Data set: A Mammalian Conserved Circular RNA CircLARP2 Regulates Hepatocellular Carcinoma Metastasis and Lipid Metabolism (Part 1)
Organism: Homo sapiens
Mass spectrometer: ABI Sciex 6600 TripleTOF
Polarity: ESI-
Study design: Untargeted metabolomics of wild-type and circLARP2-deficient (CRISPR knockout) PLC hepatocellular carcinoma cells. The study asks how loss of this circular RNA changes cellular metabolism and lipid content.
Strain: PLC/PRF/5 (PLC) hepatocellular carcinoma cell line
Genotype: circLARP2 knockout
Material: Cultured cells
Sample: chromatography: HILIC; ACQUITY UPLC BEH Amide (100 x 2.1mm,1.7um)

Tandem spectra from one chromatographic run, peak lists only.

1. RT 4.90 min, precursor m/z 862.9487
M/Z: 156.9940 214.0529 218.0119 218.0265 315.9993 413.9718 471.0336 511.9546 569.0073 666.9851
height: 12 12 12 12 80 100 47 31 29 18

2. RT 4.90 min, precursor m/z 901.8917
M/Z: 156.9922 214.0467 352.9413 354.9398 410.0074 412.0043 452.9196 507.9755 509.9790 607.9493
height: 31 86 32 33 62 100 31 63 64 54

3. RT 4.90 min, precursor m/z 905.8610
M/Z: 315.9918 410.0074 413.9746 415.9726 511.9451 513.9437 551.8896 611.9228 649.8663 747.8303
height: 28 25 37 60 31 34 33 42 100 25

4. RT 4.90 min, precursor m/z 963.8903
M/Z: 315.9868 316.0118 413.9718 511.9451 512.9503 609.9223 667.9798 707.8967 805.8531 805.8850
height: 5 8 33 100 8 75 8 49 8 14

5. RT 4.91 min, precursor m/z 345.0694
M/Z: 46.9988 91.0560 137.0739 229.1381
height: 33 100 33 67

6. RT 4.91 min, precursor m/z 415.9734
M/Z: 59.0174 107.0527 116.0716 118.0723 214.0487 216.9965 218.0223 219.0235 220.0270 221.0265
height: 3 4 49 3 4 3 100 4 53 3

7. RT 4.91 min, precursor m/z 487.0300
M/Z: 59.0141 83.0274 91.0587 218.0223 220.0228 229.1317 252.9938 271.0530 301.0803 345.0664
height: 7 3 7 32 17 51 7 10 22 100

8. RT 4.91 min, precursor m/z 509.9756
M/Z: 59.0163 116.0731 117.0729 156.9922 158.9897 214.0487 216.0475 217.0048 345.0690
height: 10 100 3 16 6 67 20 7 2

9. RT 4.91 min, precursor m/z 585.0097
M/Z: 59.0120 116.0700 156.9922 214.0467 216.0434 301.0706 345.0664 389.0623 389.9164 443.0399
height: 6 65 9 43 12 9 100 9 6 9

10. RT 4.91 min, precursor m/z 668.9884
M/Z: 216.0454 218.0202 220.0207 278.0423 315.9993 317.9857 345.0664 373.0473 375.0475 413.9775
height: 3 26 3 5 100 3 12 8 5 42

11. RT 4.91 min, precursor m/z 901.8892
M/Z: 214.0508 218.0244 312.0253 315.9993 352.9413 410.0102 411.9958 507.9787 509.9758 607.9562
height: 93 50 56 55 63 100 64 65 66 69

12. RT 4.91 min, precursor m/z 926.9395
M/Z: 156.9922 214.0426 336.9707 434.9409 474.9881 509.9695 571.0134 572.9760 670.9429 670.9792
height: 29 44 44 44 44 44 44 73 58 100

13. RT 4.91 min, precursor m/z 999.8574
M/Z: 156.9904 409.9903 410.0102 450.9242 507.9787 509.9727 605.9623 607.9424 645.8820 705.9279
height: 30 30 30 30 100 38 38 30 30 42

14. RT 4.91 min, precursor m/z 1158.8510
M/Z: 410.0074 507.9787 509.9727 569.0173 607.9562 707.8967 805.8810 864.9316 902.8698 1000.8156
height: 67 67 67 67 67 67 100 67 67 100

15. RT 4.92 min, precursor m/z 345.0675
M/Z: 82.0177 91.0520 124.0035 137.0706 137.0822 229.1381 271.0392
height: 33 100 33 67 33 100 33

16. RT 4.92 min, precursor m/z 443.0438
M/Z: 46.9949 82.0151 91.0601 137.0690 148.0509 218.0202 229.1317 230.1367 301.0852 345.0533
height: 6 6 13 19 19 13 100 13 13 13

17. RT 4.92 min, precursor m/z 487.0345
M/Z: 137.0706 156.9904 192.9624 218.0244 229.1360 230.1325 252.9915 271.0530 301.0754 345.0690
height: 5 5 5 5 85 5 5 5 33 100

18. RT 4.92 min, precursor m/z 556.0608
M/Z: 59.0152 156.9922 202.0416 202.0555 218.0223 229.1339 300.0206 301.0754 345.0612 360.0221
height: 29 100 6 6 21 21 19 6 10 6

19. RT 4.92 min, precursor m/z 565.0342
M/Z: 59.0109 116.0716 117.0683 156.9887 160.0634 171.0067 202.0416 214.0467 218.0202 271.1086
height: 2 100 2 23 2 2 4 65 4 81

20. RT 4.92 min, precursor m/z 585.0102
M/Z: 116.0746 156.9887 192.9546 214.0529 229.1339 271.1039 301.0852 345.0638 389.0457 443.0370
height: 8 8 5 17 5 21 5 100 8 13

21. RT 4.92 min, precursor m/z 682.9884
M/Z: 156.9904 345.0716 346.0668 389.0512 389.9303 443.0518 480.9939 487.0127 487.0375 487.0592
height: 10 100 10 25 10 42 10 10 25 15

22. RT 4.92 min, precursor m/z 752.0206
M/Z: 156.9922 254.9644 256.9652 300.0231 345.0586 352.9413 352.9625 398.0016 443.0399 495.9874
height: 100 19 8 21 15 65 15 36 12 12

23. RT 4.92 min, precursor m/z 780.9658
M/Z: 156.9869 345.0638 388.9155 389.0540 443.0488 480.9847 487.0313 541.0076 585.0159 751.3503
height: 22 37 22 22 100 22 57 22 37 29

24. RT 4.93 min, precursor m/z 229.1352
M/Z: 71.0108
height: 100

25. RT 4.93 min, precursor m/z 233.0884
M/Z: 59.0174 147.0577 147.0713
height: 100 25 75

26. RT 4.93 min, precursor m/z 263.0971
M/Z: 59.0153 147.0679
height: 4 100

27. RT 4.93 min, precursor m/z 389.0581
M/Z: 59.0163 82.0165 83.0287 91.0561 98.0213 128.0512 137.0724 147.0679 158.0628 229.1362
height: 10 7 7 13 7 7 61 41 7 100

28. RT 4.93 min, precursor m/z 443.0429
M/Z: 59.0131 83.0172 124.0067 137.0708 148.0511 149.0495 158.0575 218.0163 229.1404 345.0510
height: 7 7 7 7 20 7 7 7 100 13

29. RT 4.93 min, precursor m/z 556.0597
M/Z: 59.0120 141.0190 156.9941 157.9992 180.0631 202.0557 218.0246 254.9601 262.0607 300.0209
height: 30 4 100 4 4 8 14 4 4 21

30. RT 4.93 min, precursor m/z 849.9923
M/Z: 59.0142 156.9888 254.9646 300.0136 352.9417 397.9963 450.9156 495.9690 555.8484 593.9512
height: 13 100 13 19 50 32 19 19 19 19
